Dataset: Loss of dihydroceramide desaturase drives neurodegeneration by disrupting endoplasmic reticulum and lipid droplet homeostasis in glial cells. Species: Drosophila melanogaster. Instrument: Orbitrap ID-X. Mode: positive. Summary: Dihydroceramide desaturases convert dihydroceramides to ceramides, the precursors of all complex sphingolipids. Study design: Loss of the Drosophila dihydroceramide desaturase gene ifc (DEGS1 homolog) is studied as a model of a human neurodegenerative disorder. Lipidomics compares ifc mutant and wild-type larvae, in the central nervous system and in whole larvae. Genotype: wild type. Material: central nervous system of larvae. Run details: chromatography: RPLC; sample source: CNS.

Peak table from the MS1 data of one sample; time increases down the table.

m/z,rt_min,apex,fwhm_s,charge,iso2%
812.511,17.28,1.4e5,7,-,-
603.438,17.28,7.9e4,11,-,-
1497.088,17.28,6.5e4,5,-,-
771.573,17.28,6.1e4,8,-,-
747.532,17.28,5.9e4,3,-,-
1111.809,17.28,5.1e4,2,-,-
804.623,17.28,4.7e4,3,-,-
772.596,17.29,1.8e5,5,-,-
801.647,17.29,1.1e5,6,1,-
757.556,17.29,7.5e4,5,-,-
1487.592,17.29,7.4e4,4,-,-
905.525,17.29,4.9e4,8,-,-
226.180,17.29,4.9e4,12,-,-
1119.304,17.29,4.9e4,3,2,-
726.661,17.29,4.6e4,6,-,-
1130.796,17.29,4.5e4,4,-,-
812.615,17.29,4.5e4,5,-,-
720.590,17.29,4.4e4,6,-,-
692.578,17.30,1.3e5,5,-,-
1475.597,17.30,1.1e5,4,2,-
1486.086,17.30,6.2e4,5,2,-
1478.592,17.30,4.8e4,3,1,-
1478.090,17.31,3.1e5,5,1,28
733.557,17.31,1.6e5,11,-,-
770.569,17.31,1.5e5,7,-,-
656.582,17.31,9.6e4,7,1,-
773.599,17.31,8.8e4,5,-,-
583.513,17.31,7.9e4,10,-,-
1497.575,17.31,6.4e4,3,-,-
1468.103,17.31,5.7e4,3,-,-
835.496,17.31,5.1e4,8,-,-
756.031,17.31,5.0e4,6,-,-
708.264,17.31,4.5e4,6,-,-
1468.604,17.31,4.4e4,4,-,-
766.513,17.31,1.4e5,3,-,-
729.593,17.31,8.4e4,6,-,-
1498.083,17.31,5.1e4,5,-,-
813.514,17.32,5.6e4,8,-,-
926.504,17.33,1.2e5,8,1,17
834.492,17.33,1.0e5,6,-,-
754.574,17.33,6.0e4,6,1,-
683.593,17.33,4.9e4,8,-,-
684.614,17.34,1.6e5,8,1,-
679.606,17.34,7.5e4,5,-,-
283.263,17.34,5.5e4,5,1,-
788.497,17.34,5.1e4,6,-,-
697.609,17.34,4.7e4,8,-,-
732.553,17.34,3.1e5,11,-,-
635.536,17.34,1.9e5,5,-,-
840.510,17.34,6.3e4,6,-,-
734.561,17.34,5.0e4,6,-,-
615.438,17.34,4.4e4,5,-,-
621.520,17.35,2.2e5,5,1,-
948.486,17.35,7.4e4,5,1,-
678.603,17.36,1.4e5,5,-,-
650.572,17.36,1.3e5,5,1,-
857.500,17.36,1.3e5,5,1,15
636.539,17.36,7.4e4,6,-,-
970.468,17.36,5.9e4,5,1,-
782.650,17.38,7.0e4,5,1,-
873.495,17.38,4.6e4,8,-,-
610.531,17.44,6.6e4,6,-,-
629.454,17.46,1.2e5,6,1,-
746.606,17.46,1.7e5,9,1,12
636.556,17.46,1.3e5,6,1,10
715.575,17.46,1.2e5,7,1,12
811.426,17.46,4.4e4,6,1,-
573.488,17.47,9.8e4,6,1,-
698.458,17.47,8.4e4,7,-,-
716.558,17.49,4.5e4,8,1,-
704.619,17.51,1.0e5,5,1,16
661.551,17.52,1.7e5,5,1,12
647.536,17.52,1.5e5,6,1,-
676.587,17.52,8.4e4,5,-,-
754.536,17.55,1.2e5,6,1,-
1039.314,17.56,1.2e5,6,-,-
220.935,17.57,1.1e5,27,-,-
242.917,17.57,9.4e4,25,-,-
1040.315,17.58,1.2e5,5,1,51
891.277,17.58,5.7e4,5,1,60
776.518,17.58,4.6e4,7,-,-
864.266,17.59,8.3e4,5,1,54
327.895,17.60,5.0e4,24,-,-
715.575,17.61,7.9e4,6,1,-
684.614,17.63,6.0e4,5,1,-
595.588,17.64,1.1e5,15,-,-
540.535,17.64,8.1e4,6,1,-
611.628,17.64,4.6e4,10,1,-
792.551,17.65,7.0e4,5,1,-
636.556,17.66,8.8e4,5,1,-
678.543,17.66,8.1e4,6,1,-
539.542,17.66,6.9e4,12,-,-
702.543,17.67,1.2e5,6,1,-
610.624,17.67,1.1e5,14,-,-
629.454,17.67,9.9e4,5,1,-
640.662,17.67,8.7e4,11,1,-
591.498,17.67,7.3e4,6,1,-
581.573,17.67,6.1e4,17,1,-
573.488,17.67,4.5e4,6,1,-
559.517,17.67,1.3e5,14,1,10
